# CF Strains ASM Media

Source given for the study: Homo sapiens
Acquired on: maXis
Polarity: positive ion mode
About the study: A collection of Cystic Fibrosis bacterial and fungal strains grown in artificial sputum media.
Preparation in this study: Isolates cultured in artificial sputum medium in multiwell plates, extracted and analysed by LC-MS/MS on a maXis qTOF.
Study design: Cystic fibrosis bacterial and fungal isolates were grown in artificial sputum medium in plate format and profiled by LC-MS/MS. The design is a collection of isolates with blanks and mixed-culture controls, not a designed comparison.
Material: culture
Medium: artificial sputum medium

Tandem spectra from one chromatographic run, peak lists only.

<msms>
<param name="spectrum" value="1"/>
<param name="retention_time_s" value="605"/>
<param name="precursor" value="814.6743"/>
<mz_array>184.072 616.594 264.268 207.995 175.127 157.102 260.164 276.862 117.090 250.245</mz_array>
<intensity_array>999 281 183 161 148 139 129 122 117 117</intensity_array>
</msms>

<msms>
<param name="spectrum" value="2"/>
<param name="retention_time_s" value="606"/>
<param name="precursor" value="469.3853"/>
<mz_array>469.387 288.192 270.241 438.378 301.832 254.242 201.862 120.077 255.154 398.284</mz_array>
<intensity_array>999 199 145 137 135 116 112 110 108 108</intensity_array>
</msms>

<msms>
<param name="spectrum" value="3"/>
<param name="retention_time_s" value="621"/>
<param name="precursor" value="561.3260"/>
<mz_array>310.309 282.278 561.321 363.172 299.307 309.324 559.382 559.512 327.334 281.300</mz_array>
<intensity_array>999 648 462 320 316 234 234 231 214 199</intensity_array>
</msms>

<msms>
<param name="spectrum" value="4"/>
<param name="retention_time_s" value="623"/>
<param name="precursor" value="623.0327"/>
<mz_array>623.032 540.007 558.020 455.981 282.283 415.971 264.270 311.949 247.928 331.959</mz_array>
<intensity_array>999 774 326 279 250 200 192 164 155 152</intensity_array>
</msms>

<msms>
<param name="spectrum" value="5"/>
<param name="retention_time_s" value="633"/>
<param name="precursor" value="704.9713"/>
<mz_array>184.072 605.547 157.122 185.080 118.088 177.123 287.182 133.080 371.265 260.163</mz_array>
<intensity_array>999 246 216 114 106 103 97 93 90 89</intensity_array>
</msms>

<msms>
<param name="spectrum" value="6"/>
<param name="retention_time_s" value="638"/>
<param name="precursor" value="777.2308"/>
<mz_array>355.067 371.102 299.061 359.037 429.083 87.042 300.065 372.099 503.097 615.523</mz_array>
<intensity_array>999 470 297 268 261 256 241 223 219 183</intensity_array>
</msms>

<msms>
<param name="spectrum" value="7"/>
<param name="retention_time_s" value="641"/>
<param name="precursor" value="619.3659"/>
<mz_array>540.007 558.015 619.365 475.997 477.988 264.268 351.960 393.963 455.985 411.991</mz_array>
<intensity_array>999 454 437 247 227 196 165 155 149 145</intensity_array>
</msms>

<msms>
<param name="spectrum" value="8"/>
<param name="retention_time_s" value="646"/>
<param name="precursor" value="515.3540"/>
<mz_array>515.358 469.317 256.265 322.827 107.965 319.798 284.268 312.187 505.170 225.077</mz_array>
<intensity_array>999 160 150 143 139 139 130 130 130 126</intensity_array>
</msms>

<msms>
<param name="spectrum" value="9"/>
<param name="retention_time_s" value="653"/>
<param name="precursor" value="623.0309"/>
<mz_array>540.001 623.032 477.987 313.180 558.014 553.392 479.009 393.973 415.974 252.165</mz_array>
<intensity_array>999 775 536 295 291 278 235 215 187 172</intensity_array>
</msms>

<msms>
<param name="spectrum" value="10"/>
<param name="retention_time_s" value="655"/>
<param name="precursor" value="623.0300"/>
<mz_array>623.028 540.005 477.993 553.383 541.021 554.392 455.983 313.177 619.368 475.985</mz_array>
<intensity_array>999 563 397 294 285 281 267 265 251 228</intensity_array>
</msms>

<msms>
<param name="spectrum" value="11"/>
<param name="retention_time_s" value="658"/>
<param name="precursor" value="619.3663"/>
<mz_array>540.005 264.266 619.366 413.977 282.277 457.979 477.994 316.186 146.945 237.045</mz_array>
<intensity_array>999 501 495 317 260 235 231 216 209 209</intensity_array>
</msms>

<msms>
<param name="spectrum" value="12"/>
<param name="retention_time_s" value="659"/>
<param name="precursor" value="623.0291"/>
<mz_array>623.030 540.010 477.992 558.013 393.967 332.941 331.955 415.965 287.949 314.184</mz_array>
<intensity_array>999 859 615 368 295 292 241 236 227 211</intensity_array>
</msms>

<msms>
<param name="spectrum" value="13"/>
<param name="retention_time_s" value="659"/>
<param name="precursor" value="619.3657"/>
<mz_array>540.007 619.364 558.013 477.994 331.948 553.393 457.999 292.927 311.958 290.918</mz_array>
<intensity_array>999 591 417 389 231 223 207 201 185 174</intensity_array>
</msms>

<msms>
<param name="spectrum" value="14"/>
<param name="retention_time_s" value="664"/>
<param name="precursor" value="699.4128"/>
<mz_array>699.413 184.072 264.262 599.501 605.553 415.157 149.037 567.884 438.973 624.373</mz_array>
<intensity_array>999 303 183 175 148 146 140 140 136 128</intensity_array>
</msms>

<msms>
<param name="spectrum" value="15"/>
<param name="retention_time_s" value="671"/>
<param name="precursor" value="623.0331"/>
<mz_array>623.032 540.011 620.366 477.983 264.267 476.003 339.287 246.922 558.017 414.016</mz_array>
<intensity_array>999 643 535 364 312 270 210 205 196 194</intensity_array>
</msms>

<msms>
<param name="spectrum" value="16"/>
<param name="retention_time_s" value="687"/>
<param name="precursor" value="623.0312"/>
<mz_array>623.030 540.006 125.988 520.012 558.019 621.409 495.264 541.011 342.207 475.999</mz_array>
<intensity_array>999 607 413 307 291 288 279 279 266 257</intensity_array>
</msms>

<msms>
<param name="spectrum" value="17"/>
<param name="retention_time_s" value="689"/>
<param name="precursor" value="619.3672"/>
<mz_array>619.366 540.009 264.269 575.178 612.660 310.019 335.266 541.096 288.942 110.103</mz_array>
<intensity_array>999 844 510 343 318 305 305 297 293 276</intensity_array>
</msms>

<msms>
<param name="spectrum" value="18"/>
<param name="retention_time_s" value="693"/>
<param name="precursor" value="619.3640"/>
<mz_array>619.365 540.000 558.013 477.985 264.270 441.526 86.037 415.696 199.179 206.889</mz_array>
<intensity_array>999 573 408 356 330 257 242 239 235 231</intensity_array>
</msms>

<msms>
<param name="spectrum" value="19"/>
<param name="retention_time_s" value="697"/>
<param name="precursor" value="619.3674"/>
<mz_array>619.362 540.014 558.018 455.987 477.994 475.993 617.397 558.067 245.948 569.929</mz_array>
<intensity_array>999 640 501 451 371 362 316 291 282 278</intensity_array>
</msms>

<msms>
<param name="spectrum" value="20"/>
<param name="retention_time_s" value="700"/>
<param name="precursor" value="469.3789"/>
<mz_array>253.123 382.325 287.165 407.281 282.280 467.060 466.381 352.246 210.885 411.004</mz_array>
<intensity_array>999 999 923 923 863 848 803 787 757 712</intensity_array>
</msms>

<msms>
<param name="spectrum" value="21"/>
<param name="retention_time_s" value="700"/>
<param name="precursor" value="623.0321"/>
<mz_array>623.033 540.007 478.001 619.361 620.368 558.014 351.970 311.945 476.993 282.280</mz_array>
<intensity_array>999 514 447 348 303 286 252 241 230 222</intensity_array>
</msms>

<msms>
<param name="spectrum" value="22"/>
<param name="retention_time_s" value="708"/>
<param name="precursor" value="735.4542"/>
<mz_array>735.448 184.074 288.193 286.184 733.546 173.146 577.514 95.084 402.324 597.483</mz_array>
<intensity_array>999 421 257 239 184 146 146 144 139 131</intensity_array>
</msms>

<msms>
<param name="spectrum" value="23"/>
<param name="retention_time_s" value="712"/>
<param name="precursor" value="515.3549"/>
<mz_array>515.357 369.220 414.294 283.289 426.787 283.258 117.969 312.805 267.805 98.069</mz_array>
<intensity_array>999 128 128 109 106 104 102 99 97 95</intensity_array>
</msms>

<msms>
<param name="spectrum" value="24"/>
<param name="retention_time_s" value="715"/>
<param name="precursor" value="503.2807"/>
<mz_array>503.282 457.283 200.086 458.288 328.952 250.256 400.990 457.339 119.081 251.982</mz_array>
<intensity_array>999 176 165 149 142 136 124 116 114 114</intensity_array>
</msms>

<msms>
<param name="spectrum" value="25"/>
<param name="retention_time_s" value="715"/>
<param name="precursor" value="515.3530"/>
<mz_array>515.355 348.921 369.211 215.060 217.052 318.793 255.961 277.061 336.804 200.863</mz_array>
<intensity_array>999 155 143 123 123 119 117 117 117 111</intensity_array>
</msms>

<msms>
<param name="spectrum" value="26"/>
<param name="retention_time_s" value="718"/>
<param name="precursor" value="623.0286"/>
<mz_array>623.034 540.005 541.001 558.010 475.985 477.994 621.376 415.967 123.118 558.046</mz_array>
<intensity_array>999 972 379 336 326 320 290 257 227 227</intensity_array>
</msms>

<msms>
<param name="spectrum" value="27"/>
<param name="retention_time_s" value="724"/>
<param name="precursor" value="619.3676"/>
<mz_array>619.363 540.004 477.993 558.020 386.987 371.972 490.287 541.037 264.271 331.963</mz_array>
<intensity_array>999 455 370 234 225 222 219 219 210 195</intensity_array>
</msms>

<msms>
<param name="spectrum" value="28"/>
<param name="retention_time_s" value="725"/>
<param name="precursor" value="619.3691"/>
<mz_array>619.367 540.011 415.973 393.969 206.972 54.918 558.021 574.362 476.001 351.973</mz_array>
<intensity_array>999 860 639 391 334 330 317 308 295 287</intensity_array>
</msms>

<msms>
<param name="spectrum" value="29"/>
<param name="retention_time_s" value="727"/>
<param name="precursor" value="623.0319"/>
<mz_array>540.005 623.034 558.018 477.991 331.958 455.983 620.376 615.909 125.991 289.896</mz_array>
<intensity_array>999 936 507 472 363 346 283 269 241 227</intensity_array>
</msms>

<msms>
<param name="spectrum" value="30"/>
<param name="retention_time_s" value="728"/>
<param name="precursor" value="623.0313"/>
<mz_array>623.031 475.991 620.363 621.368 411.984 558.018 540.006 477.988 500.339 123.091</mz_array>
<intensity_array>999 529 474 448 444 440 422 384 290 277</intensity_array>
</msms>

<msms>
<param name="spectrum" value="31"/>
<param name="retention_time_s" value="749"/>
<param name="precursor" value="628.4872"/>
<mz_array>560.499 561.505 562.510 560.567 480.546 95.084 234.164 117.088 148.056 594.445</mz_array>
<intensity_array>999 596 222 109 102 92 89 82 82 77</intensity_array>
</msms>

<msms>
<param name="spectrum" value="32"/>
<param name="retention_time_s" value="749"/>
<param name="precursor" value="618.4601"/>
<mz_array>560.503 561.502 441.312 562.510 121.070 616.580 615.575 394.042 413.970 103.004</mz_array>
<intensity_array>999 546 515 390 385 385 380 364 354 343</intensity_array>
</msms>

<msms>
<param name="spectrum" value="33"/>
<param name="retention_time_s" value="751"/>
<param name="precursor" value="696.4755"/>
<mz_array>560.500 561.509 694.629 216.169 247.049 260.163 561.606 160.974 427.240 562.496</mz_array>
<intensity_array>999 330 181 130 122 121 114 108 108 108</intensity_array>
</msms>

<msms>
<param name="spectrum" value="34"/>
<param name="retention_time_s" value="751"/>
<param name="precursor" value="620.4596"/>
<mz_array>560.498 561.498 393.972 539.998 455.994 562.513 477.989 573.359 558.003 428.836</mz_array>
<intensity_array>999 454 355 355 349 291 284 281 264 247</intensity_array>
</msms>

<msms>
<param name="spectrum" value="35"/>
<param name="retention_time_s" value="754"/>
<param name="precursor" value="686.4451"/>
<mz_array>560.499 561.499 683.535 133.087 300.289 317.222 485.201 172.132 151.128 542.409</mz_array>
<intensity_array>999 188 165 158 153 153 144 142 139 135</intensity_array>
</msms>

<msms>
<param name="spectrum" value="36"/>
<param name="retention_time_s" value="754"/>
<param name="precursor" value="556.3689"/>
<mz_array>553.851 388.058 95.084 451.788 554.714 132.979 133.085 87.046 327.194 309.186</mz_array>
<intensity_array>999 788 710 677 677 655 655 644 644 633</intensity_array>
</msms>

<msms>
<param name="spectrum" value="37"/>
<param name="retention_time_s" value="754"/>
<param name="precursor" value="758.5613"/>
<mz_array>184.071 146.981 243.214 124.997 389.238 185.076 144.894 364.204 631.529 647.394</mz_array>
<intensity_array>999 221 154 141 137 133 131 126 126 122</intensity_array>
</msms>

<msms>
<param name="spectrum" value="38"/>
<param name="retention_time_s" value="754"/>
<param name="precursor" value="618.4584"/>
<mz_array>560.497 561.502 540.026 616.579 615.574 475.990 615.632 562.519 449.194 477.988</mz_array>
<intensity_array>999 741 554 388 302 296 290 261 200 197</intensity_array>
</msms>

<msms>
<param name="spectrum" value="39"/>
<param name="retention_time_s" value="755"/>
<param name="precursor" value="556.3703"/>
<mz_array>133.083 87.044 145.079 435.269 553.367 123.038 519.531 398.315 256.171 151.107</mz_array>
<intensity_array>999 819 819 736 721 666 666 652 624 611</intensity_array>
</msms>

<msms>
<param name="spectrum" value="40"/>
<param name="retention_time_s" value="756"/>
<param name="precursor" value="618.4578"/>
<mz_array>561.508 560.498 540.005 615.582 411.975 493.990 395.970 125.993 316.935 460.991</mz_array>
<intensity_array>999 905 451 436 236 227 197 185 185 182</intensity_array>
</msms>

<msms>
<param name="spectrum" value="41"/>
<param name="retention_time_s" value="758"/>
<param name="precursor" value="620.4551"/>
<mz_array>561.504 560.497 558.017 477.989 573.362 618.598 87.044 127.989 540.004 329.154</mz_array>
<intensity_array>999 907 454 392 388 349 331 331 314 305</intensity_array>
</msms>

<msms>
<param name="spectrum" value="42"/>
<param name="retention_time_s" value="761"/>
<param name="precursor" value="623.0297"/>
<mz_array>623.029 620.374 621.380 264.267 619.383 558.010 621.435 549.834 574.360 475.997</mz_array>
<intensity_array>999 850 487 472 427 417 388 378 368 343</intensity_array>
</msms>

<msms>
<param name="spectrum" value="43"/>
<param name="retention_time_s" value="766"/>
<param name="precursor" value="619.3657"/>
<mz_array>619.364 540.016 616.582 477.997 264.270 573.363 393.971 558.016 415.971 574.350</mz_array>
<intensity_array>999 540 434 403 318 258 241 233 198 192</intensity_array>
</msms>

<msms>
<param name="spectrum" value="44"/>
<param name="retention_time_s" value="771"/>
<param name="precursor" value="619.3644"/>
<mz_array>619.366 264.264 540.010 477.988 219.060 252.268 233.010 291.930 615.543 292.912</mz_array>
<intensity_array>999 501 349 221 194 188 174 174 158 155</intensity_array>
</msms>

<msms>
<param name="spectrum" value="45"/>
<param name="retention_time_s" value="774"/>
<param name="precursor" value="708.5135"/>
<mz_array>607.393 551.331 663.458 608.397 664.460 495.269 552.332 496.273 687.466 665.453</mz_array>
<intensity_array>999 853 513 426 421 407 214 131 81 61</intensity_array>
</msms>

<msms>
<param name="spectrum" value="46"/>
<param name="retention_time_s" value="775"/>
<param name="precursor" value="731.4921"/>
<mz_array>686.442 687.442 688.446 689.447 184.071 685.438 727.465 674.601 195.004 233.177</mz_array>
<intensity_array>999 649 175 93 74 67 39 36 32 31</intensity_array>
</msms>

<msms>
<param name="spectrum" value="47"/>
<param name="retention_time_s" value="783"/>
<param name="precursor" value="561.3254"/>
<mz_array>561.325 559.381 515.317 559.521 457.288 310.310 501.250 264.281 392.260 135.000</mz_array>
<intensity_array>999 516 205 170 168 164 139 135 133 117</intensity_array>
</msms>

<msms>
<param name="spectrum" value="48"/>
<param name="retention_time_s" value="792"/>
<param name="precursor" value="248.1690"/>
<mz_array>124.086 107.060 148.085 165.111 125.087 175.063 172.083 122.092 96.075 150.092</mz_array>
<intensity_array>999 183 162 145 116 74 71 69 65 63</intensity_array>
</msms>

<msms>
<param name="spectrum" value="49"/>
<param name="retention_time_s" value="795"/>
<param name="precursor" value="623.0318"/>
<mz_array>540.007 623.032 558.016 477.990 265.272 541.009 413.982 415.976 393.972 384.941</mz_array>
<intensity_array>999 816 386 272 238 222 199 197 194 190</intensity_array>
</msms>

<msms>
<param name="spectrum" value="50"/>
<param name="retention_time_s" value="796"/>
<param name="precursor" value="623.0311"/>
<mz_array>623.035 540.004 477.987 264.268 265.269 455.982 393.974 289.938 475.990 351.962</mz_array>
<intensity_array>999 865 628 523 458 424 337 274 272 235</intensity_array>
</msms>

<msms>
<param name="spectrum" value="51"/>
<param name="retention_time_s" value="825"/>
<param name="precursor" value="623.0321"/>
<mz_array>623.032 540.006 558.016 477.990 475.995 331.957 455.988 393.971 541.004 290.923</mz_array>
<intensity_array>999 906 310 308 262 195 193 187 185 119</intensity_array>
</msms>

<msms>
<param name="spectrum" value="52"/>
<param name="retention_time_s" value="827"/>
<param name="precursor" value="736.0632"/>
<mz_array>644.012 115.033 550.435 645.015 489.802 610.969 498.246 580.435 720.260 435.133</mz_array>
<intensity_array>999 201 153 151 141 135 133 133 129 127</intensity_array>
</msms>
